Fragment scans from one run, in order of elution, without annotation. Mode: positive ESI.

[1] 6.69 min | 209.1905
mz_values: [121.0988, 151.1474, 153.1285, 191.1756, 192.1841, 193.0957, 207.1373]
intensity_values: [387, 255, 306, 999, 328, 175, 255]

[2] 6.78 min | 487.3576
mz_values: [109.0972, 173.1354, 250.0709, 277.1147, 287.1602, 293.1404, 307.1945, 311.2332, 331.1776, 343.2342, 387.1829, 414.1701, 416.0557, 419.0979, 447.1654, 448.1297, 453.7762, 459.2150, 483.9306, 485.2818, 485.8019, 487.3619]
intensity_values: [66, 60, 78, 61, 94, 96, 65, 68, 78, 68, 61, 61, 61, 74, 66, 83, 60, 71, 61, 174, 79, 999]

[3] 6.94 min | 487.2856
mz_values: [117.0982, 131.8448, 175.1132, 199.0965, 205.0889, 246.1618, 255.2302, 274.0226, 274.1379, 321.2460, 342.8918, 351.2456, 389.2224, 395.2137, 441.4185, 451.1181, 476.2819, 476.7904, 484.2962, 484.7678, 485.6621, 487.2863]
intensity_values: [32, 30, 36, 33, 34, 30, 50, 32, 36, 28, 36, 81, 29, 33, 29, 39, 30, 28, 33, 28, 30, 999]

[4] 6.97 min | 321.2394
mz_values: [181.0517, 204.9948, 232.1343, 235.0332, 255.9881, 266.2795, 275.2032, 277.9371, 283.7775, 284.7237, 302.2646, 303.2308, 315.3409, 319.0771, 319.1482, 319.2193, 319.2442, 321.2404]
intensity_values: [58, 89, 93, 93, 91, 80, 71, 30, 60, 86, 56, 60, 48, 61, 67, 231, 78, 999]

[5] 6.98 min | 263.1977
mz_values: [140.9365, 153.1311, 204.9804, 210.8115, 243.0551, 244.1267, 245.2350, 261.1136, 261.1237, 261.1316, 263.1981]
intensity_values: [115, 125, 24, 68, 105, 93, 93, 120, 78, 103, 999]

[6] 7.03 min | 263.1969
mz_values: [148.1626, 175.1447, 179.0967, 183.0173, 223.1115, 229.1963, 261.1301, 261.1559, 261.1857, 263.1948]
intensity_values: [226, 709, 693, 97, 564, 419, 999, 725, 676, 805]

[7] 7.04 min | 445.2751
mz_values: [166.0932, 173.1381, 194.1290, 221.0975, 223.2037, 236.2921, 238.0637, 255.2300, 285.1908, 328.1748, 329.3441, 367.2084, 409.0584, 442.2551, 442.3807, 443.0005, 443.1870, 443.2611, 443.3331, 443.3953, 443.4362, 445.2768]
intensity_values: [124, 160, 91, 150, 114, 91, 168, 176, 109, 91, 122, 96, 106, 111, 122, 93, 106, 238, 815, 176, 168, 999]

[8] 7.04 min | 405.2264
mz_values: [135.0521, 154.9839, 170.2019, 282.2407, 292.1499, 292.8818, 295.2333, 324.8518, 325.2751, 326.2794, 328.2037, 339.2461, 340.7097, 357.3065, 370.2429, 376.2875, 378.1159, 403.2704]
intensity_values: [156, 189, 80, 110, 113, 76, 133, 90, 999, 246, 53, 70, 113, 123, 159, 110, 96, 93]

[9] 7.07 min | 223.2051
mz_values: [97.0581, 105.0701, 107.0830, 125.0913, 135.1109, 135.1331, 164.1470, 167.0386, 178.1631, 179.1794, 192.9523, 196.8729, 198.1092, 199.0628, 200.9712, 202.8491, 205.1975, 206.1992, 207.1950, 221.1493, 221.1804, 223.2017]
intensity_values: [403, 346, 282, 274, 266, 459, 314, 234, 169, 129, 290, 193, 370, 379, 226, 338, 660, 362, 387, 379, 354, 999]

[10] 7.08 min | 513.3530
mz_values: [153.1312, 205.1929, 223.2045, 227.8274, 241.2162, 249.1451, 285.1823, 287.2145, 347.2174, 359.2166, 397.2636, 403.1986, 404.3064, 418.2798, 455.3156, 457.3324, 470.0781, 471.0755, 495.0053, 511.3443, 511.4123, 513.3550]
intensity_values: [81, 102, 67, 86, 123, 74, 142, 104, 84, 74, 76, 72, 72, 69, 132, 69, 72, 72, 102, 122, 71, 999]

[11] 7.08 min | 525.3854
mz_values: [119.0489, 119.0858, 194.9757, 209.0987, 263.1620, 275.1967, 285.1810, 286.1795, 301.2069, 339.1906, 354.9442, 355.2667, 385.2394, 392.3070, 431.3159, 455.2661, 455.3182, 481.7314, 499.2921, 503.2982, 522.3049, 522.8101]
intensity_values: [82, 84, 77, 115, 84, 140, 999, 167, 96, 96, 86, 86, 117, 90, 88, 81, 100, 79, 77, 96, 155, 155]

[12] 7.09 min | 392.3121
mz_values: [116.8592, 119.0554, 192.1375, 207.1635, 221.1739, 235.1951, 250.1775, 256.9157, 261.1761, 262.1227, 262.1756, 295.2026, 301.2000, 303.2241, 305.1541, 333.2784, 336.1441, 374.1442, 374.2941, 375.3193, 389.2657, 392.3082]
intensity_values: [181, 139, 131, 127, 185, 116, 135, 143, 177, 154, 459, 150, 174, 162, 123, 166, 127, 112, 212, 170, 116, 999]

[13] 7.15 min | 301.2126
mz_values: [189.1311, 189.2133, 260.2055, 273.1369, 276.2541, 299.1653, 299.1894, 301.2149]
intensity_values: [90, 145, 87, 84, 116, 107, 151, 999]

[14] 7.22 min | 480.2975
mz_values: [165.0635, 209.1934, 226.9537, 250.1810, 341.1613, 356.7457, 365.2654, 369.0791, 377.2142, 381.3422, 387.9036, 441.2088, 441.3353, 458.3281, 459.3683, 466.3693, 477.3156, 478.2642, 478.3206, 478.5339, 478.7765, 480.2989]
intensity_values: [113, 93, 93, 68, 85, 60, 83, 73, 68, 73, 113, 98, 100, 90, 75, 128, 95, 100, 83, 93, 123, 999]

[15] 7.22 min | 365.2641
mz_values: [86.0904, 130.9503, 132.8268, 144.0893, 164.9178, 226.0760, 226.9477, 227.9563, 246.2614, 273.9694, 275.2095, 279.3122, 291.3438, 297.1717, 303.2235, 317.1776, 347.2576, 354.2502, 360.7756, 363.2484, 363.3129, 365.2628]
intensity_values: [176, 150, 171, 254, 243, 223, 207, 254, 264, 166, 233, 243, 197, 259, 124, 155, 197, 233, 114, 186, 248, 999]

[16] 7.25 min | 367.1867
mz_values: [107.9394, 119.1053, 122.8596, 129.0691, 133.1046, 142.9344, 145.1041, 147.1105, 201.1601, 247.2621, 272.7028, 292.0035, 311.1877, 324.1096, 324.1848, 333.2818, 365.1338, 365.2011, 365.2608, 365.3053, 365.4255, 367.1909]
intensity_values: [240, 297, 215, 285, 215, 329, 240, 322, 272, 240, 145, 177, 133, 101, 209, 253, 929, 285, 898, 190, 240, 999]

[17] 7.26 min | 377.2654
mz_values: [115.0525, 161.0609, 173.0597, 177.1047, 214.2209, 252.1497, 286.7459, 290.7434, 295.2745, 309.1759, 311.1918, 311.2547, 317.1852, 356.2428, 357.2728, 369.3704, 375.2191, 375.2576, 375.3000, 377.2670]
intensity_values: [211, 136, 166, 136, 173, 166, 71, 20, 119, 153, 150, 112, 119, 177, 105, 129, 122, 112, 238, 999]

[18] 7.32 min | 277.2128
mz_values: [146.0720, 148.0511, 174.9893, 183.1439, 263.2289, 277.2158]
intensity_values: [304, 179, 206, 168, 271, 999]

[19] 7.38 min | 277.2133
mz_values: [93.0685, 112.9317, 163.1057, 181.1214, 203.8395, 205.1601, 215.8436, 218.0275, 219.2032, 237.1004, 237.1771, 237.2231, 238.2204, 243.2166, 244.2171, 250.0208, 255.1100, 261.2161, 275.0990, 275.1666, 277.2146]
intensity_values: [110, 16, 118, 116, 126, 110, 74, 50, 82, 82, 74, 95, 121, 116, 74, 84, 105, 50, 124, 118, 999]

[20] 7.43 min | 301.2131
mz_values: [113.0945, 128.9220, 146.8980, 153.1260, 211.2103, 236.2091, 241.1349, 253.1868, 281.1913, 299.1947, 299.2498, 301.2122]
intensity_values: [43, 42, 42, 44, 57, 44, 61, 48, 53, 999, 51, 178]

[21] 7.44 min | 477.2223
mz_values: [151.0495, 165.1223, 193.1234, 195.8462, 203.1776, 243.2255, 249.2028, 283.1706, 333.2124, 343.0312, 389.1589, 412.2885, 420.7698, 438.7796, 447.2998, 474.0989, 474.3033, 474.8142, 475.2823, 475.3054, 475.3565, 477.2229]
intensity_values: [150, 141, 105, 111, 117, 108, 114, 117, 123, 114, 120, 138, 147, 123, 120, 105, 156, 184, 105, 259, 126, 999]

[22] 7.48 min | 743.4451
mz_values: [205.0545, 287.1953, 355.1951, 376.2062, 379.2776, 384.1694, 384.2747, 441.2295, 589.8268, 636.7156, 677.5119, 684.7517, 694.0220, 699.4173, 720.4325, 720.7477, 728.9407, 732.4808, 739.9439, 741.1572, 741.3359, 743.4467]
intensity_values: [199, 195, 169, 173, 173, 221, 251, 177, 190, 221, 272, 221, 203, 307, 216, 186, 186, 195, 190, 246, 182, 999]

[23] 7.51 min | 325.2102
mz_values: [102.0240, 124.0848, 168.1463, 175.1525, 193.1594, 197.1436, 209.1906, 243.2226, 259.2111, 260.0352, 263.2191, 263.7036, 272.0950, 273.2617, 281.7158, 287.1963, 309.8724, 317.1884, 318.2101, 323.2538, 323.3109, 325.2133]
intensity_values: [71, 71, 57, 88, 52, 63, 54, 106, 63, 57, 54, 76, 65, 86, 57, 96, 68, 60, 57, 211, 55, 999]

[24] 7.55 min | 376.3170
mz_values: [95.0450, 179.1738, 181.9229, 239.0164, 248.2550, 258.1962, 259.7175, 263.1350, 265.2475, 267.0788, 283.8946, 297.9648, 307.0688, 308.1195, 337.1405, 358.2285, 360.1220, 361.1084, 370.6869, 372.7129, 373.0050, 376.3173]
intensity_values: [38, 59, 56, 63, 43, 79, 63, 54, 56, 40, 76, 40, 48, 54, 71, 84, 83, 71, 78, 56, 74, 999]

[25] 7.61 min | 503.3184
mz_values: [95.0839, 135.1169, 169.9994, 297.0109, 299.1930, 309.2879, 325.2753, 362.9228, 460.3037, 463.1306, 470.7860, 471.8100, 480.2778, 500.3739, 500.7829, 501.3136, 501.3813, 501.7985, 503.3166]
intensity_values: [160, 94, 116, 132, 122, 153, 100, 69, 113, 113, 119, 147, 125, 188, 119, 172, 999, 135, 514]

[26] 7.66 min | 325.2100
mz_values: [125.9273, 148.1140, 155.1697, 168.9421, 170.8515, 180.8106, 193.1511, 217.0996, 243.9246, 255.2401, 260.1925, 272.1147, 277.2108, 279.2317, 280.2448, 308.9656, 309.1475, 317.0005, 322.2703, 323.1722, 323.2509, 325.2121]
intensity_values: [27, 24, 30, 22, 23, 28, 20, 22, 28, 27, 21, 23, 47, 84, 24, 25, 25, 28, 22, 24, 23, 999]

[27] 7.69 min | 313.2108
mz_values: [77.0502, 78.8691, 85.0832, 135.1284, 137.1324, 153.1656, 154.1747, 181.8184, 218.1890, 227.2298, 233.2242, 252.2391, 256.8390, 272.2888, 275.2031, 285.2277, 287.8049, 295.8799, 311.1385, 311.2199, 311.2619, 313.2132]
intensity_values: [42, 17, 41, 23, 34, 44, 24, 53, 45, 44, 40, 77, 31, 47, 39, 29, 42, 73, 29, 42, 36, 999]

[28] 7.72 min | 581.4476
mz_values: [83.8650, 115.0247, 197.1075, 199.2200, 206.2077, 216.9034, 251.7231, 265.1603, 308.8890, 312.1928, 313.1149, 313.2115, 314.2171, 315.2280, 342.1735, 424.2848, 449.1925, 485.2893, 513.3481, 561.3185, 564.5090, 576.0745]
intensity_values: [60, 65, 58, 67, 72, 62, 61, 62, 57, 58, 71, 999, 163, 65, 91, 55, 57, 60, 79, 78, 75, 72]

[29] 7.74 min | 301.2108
mz_values: [204.9463, 221.2335, 232.8353, 235.1247, 236.0901, 239.2258, 240.2335, 258.2497, 284.9924, 299.1962, 301.2115]
intensity_values: [259, 280, 237, 201, 331, 223, 280, 633, 288, 172, 999]

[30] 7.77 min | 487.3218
mz_values: [216.9150, 235.1217, 237.1678, 275.1173, 283.9217, 314.2745, 335.8156, 348.2638, 351.2225, 364.0990, 374.1863, 386.2360, 425.3470, 448.8549, 450.2771, 450.7883, 484.3645, 485.1050, 485.2979, 485.3528, 485.3954, 487.3258]
intensity_values: [67, 81, 98, 77, 120, 91, 62, 72, 81, 67, 105, 115, 57, 93, 115, 79, 77, 55, 120, 228, 113, 999]

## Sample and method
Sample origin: Homo sapiens
MS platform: maXis
Preparation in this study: Skin swabs extracted in 50% ethanol, analysed by LC-MS/MS on a Bruker maXis qTOF.
This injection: time: day 6; material: facial skin swab
Project: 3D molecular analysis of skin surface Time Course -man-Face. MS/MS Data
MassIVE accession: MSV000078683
